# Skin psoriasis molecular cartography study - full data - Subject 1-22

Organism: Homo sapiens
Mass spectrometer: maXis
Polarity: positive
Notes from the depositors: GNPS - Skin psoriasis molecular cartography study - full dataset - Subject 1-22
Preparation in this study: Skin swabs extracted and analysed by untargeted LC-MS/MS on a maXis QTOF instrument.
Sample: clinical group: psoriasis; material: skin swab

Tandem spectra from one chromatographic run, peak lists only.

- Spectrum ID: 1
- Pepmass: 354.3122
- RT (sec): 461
|m/z|Relative|
|---|---|
|99.0622|8|
|101.0391|4|
|111.1166|5|
|113.0798|9|
|117.0748|16|
|129.0757|7|
|131.0848|13|
|132.0826|7|
|135.1186|3|
|147.0829|5|
|177.1330|6|
|216.9250|5|
|222.0989|4|
|230.1370|6|
|253.2834|5|
|265.1403|7|
|272.1393|3|
|274.2294|6|
|283.2471|5|
|285.2585|5|
|295.2502|3|
|297.2687|5|
|313.2907|22|
|314.2973|6|
|331.3027|100|
|332.3058|36|
|349.3087|3|
|354.3173|90|

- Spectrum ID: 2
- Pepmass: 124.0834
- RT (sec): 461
|m/z|Relative|
|---|---|
|124.0169|15|
|124.0885|100|
|124.3355|2|

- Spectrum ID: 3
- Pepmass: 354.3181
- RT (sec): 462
|m/z|Relative|
|---|---|
|86.0460|6|
|95.0158|10|
|97.0472|5|
|99.0676|6|
|103.0587|5|
|107.0560|5|
|111.0647|7|
|111.1182|4|
|117.0718|8|
|127.0948|4|
|130.0770|5|
|131.0917|13|
|149.1025|5|
|189.1598|4|
|211.0508|6|
|255.2335|4|
|280.1993|5|
|295.2699|5|
|301.2528|3|
|313.2963|8|
|314.2936|6|
|315.2835|6|
|318.2431|7|
|331.3029|100|
|332.3170|11|
|350.3207|4|
|352.3311|7|
|354.3189|80|

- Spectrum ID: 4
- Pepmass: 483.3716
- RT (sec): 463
|m/z|Relative|
|---|---|
|125.0972|24|
|189.1208|22|
|221.1543|6|
|223.1340|13|
|227.1327|28|
|294.2158|9|
|339.2218|6|
|360.2089|7|
|377.1781|8|
|409.2759|4|
|445.3705|9|
|463.2363|10|
|480.2716|5|
|481.2185|12|
|481.3517|14|
|483.3723|100|

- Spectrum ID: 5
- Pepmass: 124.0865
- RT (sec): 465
|m/z|Relative|
|---|---|
|123.0904|12|
|124.0303|8|
|124.0871|100|

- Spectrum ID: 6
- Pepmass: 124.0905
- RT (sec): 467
|m/z|Relative|
|---|---|
|84.0444|4|
|124.0872|100|

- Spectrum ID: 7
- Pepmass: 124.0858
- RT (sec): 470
|m/z|Relative|
|---|---|
|107.0618|3|
|124.0874|100|

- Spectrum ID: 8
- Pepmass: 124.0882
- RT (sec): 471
|m/z|Relative|
|---|---|
|123.0919|8|
|123.9642|3|
|124.0372|10|
|124.0871|100|
|124.1274|3|

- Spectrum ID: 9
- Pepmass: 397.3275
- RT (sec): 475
|m/z|Relative|
|---|---|
|152.0029|5|
|189.0194|7|
|213.1938|12|
|227.0902|12|
|307.1883|9|
|309.1164|15|
|309.2010|14|
|329.1815|41|
|377.2004|12|
|381.3151|14|
|395.3536|16|
|397.3249|100|

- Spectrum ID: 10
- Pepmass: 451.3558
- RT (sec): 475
|m/z|Relative|
|---|---|
|95.0897|33|
|119.0893|23|
|145.1040|34|
|149.1301|45|
|159.1196|27|
|163.1491|40|
|175.1211|27|
|175.1515|38|
|177.1650|76|
|187.1477|100|
|191.1790|26|
|201.1633|56|
|203.1781|56|
|229.1738|30|
|237.1483|24|
|243.2125|29|
|247.1654|30|
|251.2398|29|
|254.2029|28|
|261.1853|52|
|262.1739|32|
|263.2102|38|
|283.2490|27|
|349.2844|33|
|391.2914|24|
|391.3318|27|
|449.3154|36|
|449.3600|24|

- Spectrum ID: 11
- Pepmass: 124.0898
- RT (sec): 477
|m/z|Relative|
|---|---|
|123.0611|3|
|123.0931|10|
|124.0394|4|
|124.0874|100|

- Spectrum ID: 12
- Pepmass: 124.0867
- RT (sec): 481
|m/z|Relative|
|---|---|
|123.0892|3|
|123.9613|2|
|124.0347|12|
|124.0876|100|

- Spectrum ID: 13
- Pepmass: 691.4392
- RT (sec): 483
|m/z|Relative|
|---|---|
|103.0720|2|
|123.0412|2|
|167.1076|2|
|167.1448|2|
|189.0991|2|
|209.0760|9|
|249.1187|2|
|295.1644|2|
|337.2185|2|
|347.2195|2|
|366.2308|3|
|368.3122|2|
|373.2195|2|
|385.3590|2|
|390.3913|2|
|397.2181|3|
|399.0284|2|
|435.1897|6|
|449.3370|3|
|481.3621|3|
|503.3394|7|
|505.3479|6|
|672.4631|2|
|673.4588|2|
|689.4337|3|
|689.4754|4|
|689.5125|2|
|691.4407|100|

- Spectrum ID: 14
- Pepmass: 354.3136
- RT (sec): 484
|m/z|Relative|
|---|---|
|75.0275|8|
|99.0590|6|
|113.0797|9|
|127.1116|7|
|132.0946|5|
|145.1045|9|
|149.0974|7|
|163.1155|7|
|189.1639|7|
|190.0950|6|
|195.1072|7|
|219.1727|6|
|230.1362|6|
|283.2523|5|
|313.2901|10|
|314.2998|13|
|331.3017|100|
|331.7678|3|
|332.3015|25|
|333.2988|3|
|348.0817|3|
|349.3187|11|
|350.3232|7|

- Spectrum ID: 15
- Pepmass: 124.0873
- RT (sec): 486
|m/z|Relative|
|---|---|
|123.0924|8|
|124.0385|11|
|124.0865|100|

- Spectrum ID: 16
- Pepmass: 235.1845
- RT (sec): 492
|m/z|Relative|
|---|---|
|86.0952|18|
|219.1425|3|
|235.1815|100|

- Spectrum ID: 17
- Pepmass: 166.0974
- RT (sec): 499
|m/z|Relative|
|---|---|
|123.0819|4|
|124.0848|10|
|126.1536|1|
|126.8681|1|
|166.0996|100|

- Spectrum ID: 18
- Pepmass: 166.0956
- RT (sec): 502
|m/z|Relative|
|---|---|
|107.0614|8|
|124.0878|38|
|125.0745|5|
|149.0680|8|
|166.0981|100|

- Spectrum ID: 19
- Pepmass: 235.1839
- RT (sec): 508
|m/z|Relative|
|---|---|
|81.0429|5|
|86.0965|11|
|154.9652|3|
|235.1811|100|

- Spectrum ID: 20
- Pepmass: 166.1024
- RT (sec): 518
|m/z|Relative|
|---|---|
|107.0925|26|
|120.0801|12|
|124.0894|100|
|125.0833|38|
|131.1160|17|
|148.0904|20|

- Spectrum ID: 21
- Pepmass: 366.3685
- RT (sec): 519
|m/z|Relative|
|---|---|
|170.1273|8|
|215.1357|10|
|218.1942|6|
|221.1099|5|
|235.1353|5|
|253.0476|8|
|259.1050|5|
|265.1693|7|
|284.2983|33|
|285.3041|20|
|291.1942|6|
|366.3731|100|

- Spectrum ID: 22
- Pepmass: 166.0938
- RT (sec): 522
|m/z|Relative|
|---|---|
|80.9400|20|
|124.0874|100|
|125.0748|9|
|125.0979|19|
|139.0714|14|
|149.0909|16|
|150.0725|15|

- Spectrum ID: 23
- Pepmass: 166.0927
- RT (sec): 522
|m/z|Relative|
|---|---|
|107.0556|8|
|123.0668|11|
|124.0857|100|
|151.0145|12|
|163.9624|7|

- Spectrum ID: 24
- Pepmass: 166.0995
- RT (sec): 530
|m/z|Relative|
|---|---|
|85.0387|2|
|98.0590|2|
|124.0865|18|
|125.0850|3|
|150.0177|3|
|166.0976|100|

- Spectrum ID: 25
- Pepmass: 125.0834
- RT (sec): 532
|m/z|Relative|
|---|---|
|124.0359|1|
|124.0873|100|
|125.0297|1|
|125.0856|21|

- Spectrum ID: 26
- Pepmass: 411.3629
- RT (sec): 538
|m/z|Relative|
|---|---|
|95.0823|7|
|157.0913|5|
|157.1116|7|
|163.1083|4|
|191.1952|6|
|202.1801|5|
|207.2152|6|
|218.1991|4|
|223.1340|6|
|226.1677|6|
|241.1169|4|
|248.9735|6|
|307.1025|10|
|313.2541|4|
|315.1442|1|
|321.0939|4|
|394.3758|3|
|409.2131|5|
|409.2916|3|
|409.3791|6|
|411.3663|100|

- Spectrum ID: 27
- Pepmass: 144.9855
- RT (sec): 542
|m/z|Relative|
|---|---|
|85.0333|4|
|103.0526|6|
|104.0457|16|
|119.9786|9|
|121.9684|100|
|122.9713|13|
|131.9607|15|
|144.9828|70|

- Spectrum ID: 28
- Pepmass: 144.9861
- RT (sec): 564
|m/z|Relative|
|---|---|
|102.0755|33|
|104.0471|81|
|121.9662|100|
|123.0749|11|
|131.9627|41|

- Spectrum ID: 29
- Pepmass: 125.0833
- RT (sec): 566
|m/z|Relative|
|---|---|
|84.0533|11|
|108.0614|12|
|125.0862|100|

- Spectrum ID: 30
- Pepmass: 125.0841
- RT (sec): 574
|m/z|Relative|
|---|---|
|124.0346|1|
|124.0656|2|
|124.0868|100|
|125.0834|22|

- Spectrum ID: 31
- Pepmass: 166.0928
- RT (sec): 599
|m/z|Relative|
|---|---|
|124.0858|31|
|125.9537|2|
|166.0966|100|
